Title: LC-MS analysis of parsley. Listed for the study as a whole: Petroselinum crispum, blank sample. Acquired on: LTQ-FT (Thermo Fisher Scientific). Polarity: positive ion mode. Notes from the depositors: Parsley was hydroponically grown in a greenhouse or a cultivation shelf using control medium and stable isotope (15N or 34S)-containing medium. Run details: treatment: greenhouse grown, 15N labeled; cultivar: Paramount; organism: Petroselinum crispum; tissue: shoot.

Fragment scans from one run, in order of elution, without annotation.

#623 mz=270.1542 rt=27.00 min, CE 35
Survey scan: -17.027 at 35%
m/z 76.948(0.41) | 85.887(0.28) | 85.889(0.26) | 87.910(0.29) | 127.030(0.25) | 130.925(0.32) | 136.949(0.32) | 153.018(1.00) | 160.175(0.40) | 163.912(0.49) | 171.891(0.32) | 171.900(0.37) | 173.059(0.26) | 173.070(0.30) | 175.077(0.48) | 207.992(0.33) | 208.854(0.26) | 214.953(0.40) | 214.981(0.28) | 237.914(0.39) | 240.185(0.28) | 240.262(0.49)

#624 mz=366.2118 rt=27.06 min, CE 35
m/z 95.999(0.63) | 96.004(0.72) | 103.987(0.65) | 126.039(0.73) | 128.934(0.59) | 162.079(0.69) | 177.841(0.75) | 177.866(1.00) | 188.113(0.71) | 191.941(0.55) | 243.060(0.66) | 255.296(0.64) | 303.030(0.78) | 358.880(0.62)

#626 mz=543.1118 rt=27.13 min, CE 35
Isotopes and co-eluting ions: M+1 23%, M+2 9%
m/z 233.038(0.05) | 309.049(0.15) | 337.044(1.00) | 338.047(0.07) | 413.073(0.57) | 414.077(0.04)

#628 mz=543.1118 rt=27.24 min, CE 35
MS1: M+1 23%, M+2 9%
m/z 309.049(0.07) | 337.044(0.97) | 338.047(0.07) | 413.073(1.00) | 414.075(0.07)

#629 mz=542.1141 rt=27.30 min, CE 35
m/z 143.184(0.05) | 160.109(0.04) | 186.047(0.08) | 193.050(0.04) | 219.950(0.05) | 321.908(0.05) | 336.047(0.76) | 336.984(0.04) | 337.044(0.47) | 344.875(0.04) | 379.037(0.04) | 379.158(1.00) | 380.163(0.12) | 412.077(0.98) | 412.974(0.06) | 413.073(0.18) | 436.182(0.05) | 442.006(0.11) | 462.068(0.06) | 513.865(0.05) | 518.419(0.04) | 525.915(0.05)

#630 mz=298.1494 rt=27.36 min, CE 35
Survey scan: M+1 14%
m/z 72.013(0.41) | 72.018(0.50) | 73.987(1.00) | 86.034(0.53) | 86.903(0.62) | 86.906(0.44) | 188.881(0.44) | 188.893(0.62) | 192.786(0.64) | 268.728(0.49) | 268.770(0.44) | 277.172(0.82)

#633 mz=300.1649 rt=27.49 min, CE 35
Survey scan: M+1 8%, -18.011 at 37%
m/z 72.965(0.13) | 74.069(0.09) | 75.889(0.11) | 83.866(0.15) | 87.908(0.09) | 87.915(0.10) | 124.149(0.14) | 124.914(0.14) | 124.917(0.11) | 127.882(0.11) | 127.903(0.11) | 137.859(0.16) | 160.913(0.10) | 160.931(0.13) | 168.095(0.11) | 196.118(0.09) | 218.775(0.09) | 218.829(0.11) | 237.089(0.19) | 252.026(0.09) | 283.139(1.00) | 286.047(0.46)

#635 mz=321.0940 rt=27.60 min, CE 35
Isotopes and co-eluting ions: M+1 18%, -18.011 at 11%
m/z 79.100(0.56) | 84.882(0.55) | 102.012(0.59) | 107.953(0.67) | 107.957(0.67) | 127.961(0.54) | 127.968(0.65) | 127.975(0.89) | 173.971(0.61) | 180.823(0.62) | 186.832(0.87) | 265.294(0.66) | 266.287(0.57) | 268.095(0.99) | 268.124(0.75) | 273.872(1.00) | 285.186(0.78)

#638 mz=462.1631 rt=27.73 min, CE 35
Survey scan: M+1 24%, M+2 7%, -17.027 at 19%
m/z 115.102(0.29) | 115.110(0.35) | 126.913(0.33) | 128.896(0.35) | 151.983(0.29) | 164.991(0.29) | 165.007(0.31) | 177.802(0.38) | 193.033(0.35) | 193.874(0.30) | 312.159(0.38) | 359.957(0.33) | 377.132(0.34) | 377.234(0.33) | 377.312(0.31) | 390.865(0.37) | 390.915(0.36) | 415.363(0.36) | 419.760(0.59) | 421.953(0.36) | 422.090(0.31) | 427.130(1.00)

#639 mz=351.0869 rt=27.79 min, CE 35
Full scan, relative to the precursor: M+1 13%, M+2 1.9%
m/z 171.024(0.10) | 189.035(1.00)

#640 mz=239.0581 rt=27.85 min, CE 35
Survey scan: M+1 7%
m/z 221.048(1.00)

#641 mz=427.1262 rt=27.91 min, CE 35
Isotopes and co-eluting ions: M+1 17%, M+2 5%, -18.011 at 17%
m/z 117.935(0.27) | 117.949(0.20) | 155.973(0.33) | 155.984(0.27) | 155.992(0.24) | 185.197(0.25) | 194.826(0.26) | 194.849(0.25) | 315.078(0.19) | 315.245(0.38) | 351.065(1.00) | 423.082(0.27) | 423.352(0.23)

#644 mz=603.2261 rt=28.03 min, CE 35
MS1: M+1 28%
m/z 189.977(0.35) | 370.225(0.44) | 370.327(0.41) | 381.045(1.00) | 432.162(0.33) | 446.321(0.37) | 447.402(0.35) | 457.065(0.38) | 457.155(0.48) | 479.881(0.72) | 502.287(0.88) | 502.899(0.31) | 508.620(0.67) | 514.591(0.35) | 514.608(0.34) | 525.813(0.41) | 525.924(0.47) | 526.306(0.34) | 551.940(0.31) | 552.434(0.38) | 560.966(0.48) | 583.346(0.34)

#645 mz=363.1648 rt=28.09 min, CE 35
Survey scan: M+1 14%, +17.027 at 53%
m/z 86.100(0.70) | 86.102(0.74) | 94.930(0.56) | 133.036(0.55) | 138.986(1.00) | 142.933(0.56) | 142.937(0.60) | 199.116(0.65) | 206.146(0.74) | 244.162(0.76) | 244.203(0.68) | 244.254(0.69) | 244.263(0.61) | 281.107(0.75) | 281.346(0.70) | 288.801(0.68) | 307.342(0.67)

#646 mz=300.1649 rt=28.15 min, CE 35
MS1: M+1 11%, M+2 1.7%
m/z 84.001(0.13) | 89.970(0.12) | 123.153(0.15) | 211.787(0.14) | 218.070(0.09) | 218.092(0.14) | 218.118(0.11) | 245.804(0.12) | 245.857(0.11) | 245.871(0.11) | 254.177(0.11) | 270.036(0.09) | 270.054(0.13) | 270.111(0.13) | 286.047(1.00)

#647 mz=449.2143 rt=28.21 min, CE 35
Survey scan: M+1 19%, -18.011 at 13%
m/z 127.997(0.05) | 138.094(0.04) | 138.118(0.04) | 157.933(0.05) | 164.136(0.04) | 167.083(0.23) | 179.890(0.04) | 179.928(0.05) | 190.054(0.04) | 202.126(0.04) | 234.226(0.05) | 235.037(0.04) | 237.271(0.04) | 250.836(0.04) | 250.908(0.04) | 262.985(0.06) | 263.121(1.00) | 284.221(0.04) | 288.189(0.03) | 347.854(0.04) | 381.039(0.10) | 403.359(0.05)

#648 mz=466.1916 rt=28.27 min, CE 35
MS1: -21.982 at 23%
m/z 123.859(0.41) | 126.140(0.53) | 129.834(0.44) | 157.910(0.40) | 157.931(0.66) | 221.885(0.44) | 224.255(0.41) | 230.214(0.90) | 240.157(0.47) | 240.215(0.56) | 268.861(0.58) | 268.910(0.39) | 269.998(0.44) | 270.014(0.46) | 276.141(0.60) | 334.852(1.00) | 341.734(0.41) | 369.723(0.43) | 381.033(0.75) | 381.087(0.54) | 414.405(0.45) | 414.475(0.42)

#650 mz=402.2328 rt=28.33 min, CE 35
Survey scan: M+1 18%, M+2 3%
m/z 195.123(1.00) | 196.126(0.04)

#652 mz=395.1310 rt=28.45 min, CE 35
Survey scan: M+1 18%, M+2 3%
m/z 101.045(0.59) | 101.052(0.60) | 130.090(0.85) | 242.241(0.70) | 243.216(0.64) | 243.822(0.67) | 243.855(0.81) | 243.874(1.00) | 243.903(1.00) | 298.959(0.76) | 341.199(0.80) | 358.371(0.64)

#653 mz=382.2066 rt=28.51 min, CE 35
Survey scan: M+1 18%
m/z 101.868(0.61) | 138.939(0.45) | 138.946(0.44) | 149.855(0.68) | 149.861(0.57) | 236.775(0.48) | 243.886(1.00) | 315.681(0.48) | 315.711(0.76) | 316.149(0.50) | 328.724(0.49) | 328.757(0.48) | 354.713(0.44) | 358.086(0.69)

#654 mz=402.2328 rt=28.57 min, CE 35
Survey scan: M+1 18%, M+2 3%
m/z 195.123(1.00) | 196.126(0.07)

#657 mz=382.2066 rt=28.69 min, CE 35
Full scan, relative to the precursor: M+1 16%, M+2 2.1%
m/z 95.928(0.05) | 115.021(0.05) | 115.031(0.05) | 150.944(0.05) | 150.956(0.05) | 235.076(0.45) | 252.208(0.05) | 253.100(1.00) | 292.684(0.05) | 334.812(0.04) | 334.881(0.05) | 339.187(0.05) | 339.277(0.05) | 354.241(0.07) | 370.354(0.07) | 370.387(0.05)

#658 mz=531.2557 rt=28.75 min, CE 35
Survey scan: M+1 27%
m/z 167.083(1.00) | 178.886(0.07) | 178.925(0.06) | 178.931(0.08) | 188.086(0.08) | 188.121(0.06) | 197.010(0.06) | 285.230(0.06) | 371.988(0.10) | 392.244(0.09) | 409.277(0.23) | 444.394(0.07) | 477.486(0.06) | 479.133(0.06) | 479.365(0.07) | 484.775(0.06) | 484.856(0.06) | 502.290(0.17) | 524.296(0.09) | 524.415(0.10) | 526.123(0.07) | 526.218(0.23)

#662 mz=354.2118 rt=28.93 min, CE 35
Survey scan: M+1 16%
m/z 124.142(0.63) | 168.213(0.72) | 195.178(0.84) | 195.203(0.68) | 205.858(1.00) | 245.128(0.80) | 245.142(0.57) | 256.729(0.86) | 256.754(0.98) | 265.798(0.59) | 265.851(0.78) | 270.735(0.68) | 292.288(0.59)

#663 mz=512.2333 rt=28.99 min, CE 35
m/z 150.099(0.47) | 188.219(0.27) | 192.785(0.29) | 282.825(0.54) | 282.875(0.25) | 286.949(0.41) | 286.996(0.29) | 313.986(0.32) | 314.029(0.34) | 315.996(0.37) | 334.851(0.30) | 335.841(0.36) | 380.983(0.32) | 381.052(0.50) | 384.836(0.27) | 409.270(0.62) | 426.439(0.47) | 434.124(0.50) | 442.012(0.88) | 480.400(0.25) | 502.284(1.00) | 502.430(0.26)

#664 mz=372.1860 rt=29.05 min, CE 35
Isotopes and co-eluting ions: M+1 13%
m/z 102.051(0.06) | 102.063(0.11) | 109.117(0.11) | 110.062(0.09) | 138.847(0.06) | 140.102(0.07) | 140.105(0.06) | 142.100(0.08) | 165.112(0.26) | 192.817(0.07) | 220.991(0.10) | 255.865(0.13) | 256.786(0.06) | 259.081(0.31) | 272.697(0.08) | 272.715(0.08) | 274.011(0.08) | 295.102(1.00) | 299.072(0.09) | 309.356(0.09) | 327.206(0.08) | 357.309(0.09)

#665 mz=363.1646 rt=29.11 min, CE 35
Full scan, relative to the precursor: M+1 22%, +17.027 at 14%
m/z 97.135(0.87) | 110.119(1.00) | 131.027(0.81) | 152.145(0.80) | 169.920(0.68) | 203.011(0.70) | 203.029(0.62) | 283.177(0.65) | 349.967(0.59) | 356.435(0.83) | 356.840(0.87)

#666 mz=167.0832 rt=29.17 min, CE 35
m/z 121.078(1.00) | 149.060(0.31) | 149.073(0.07) | 167.083(0.23)

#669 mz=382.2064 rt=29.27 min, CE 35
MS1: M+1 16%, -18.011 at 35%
m/z 95.856(0.58) | 103.134(0.56) | 103.138(0.56) | 112.145(0.70) | 137.931(0.51) | 143.989(0.58) | 162.076(0.52) | 172.021(0.57) | 172.048(0.57) | 200.068(0.51) | 200.106(0.46) | 200.118(0.45) | 211.245(0.67) | 239.729(0.50) | 260.231(0.51) | 260.246(0.50) | 260.923(0.51) | 260.955(0.58) | 309.300(1.00) | 327.060(0.48) | 327.143(0.57) | 327.169(0.72)

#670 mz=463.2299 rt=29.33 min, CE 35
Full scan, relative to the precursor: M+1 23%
m/z 167.083(1.00) | 203.212(0.03) | 219.123(0.06) | 287.111(0.10) | 297.155(0.17) | 381.013(0.03) | 381.176(0.05) | 409.259(0.04) | 425.085(0.02) | 441.989(0.06) | 444.245(0.07) | 456.934(0.03)
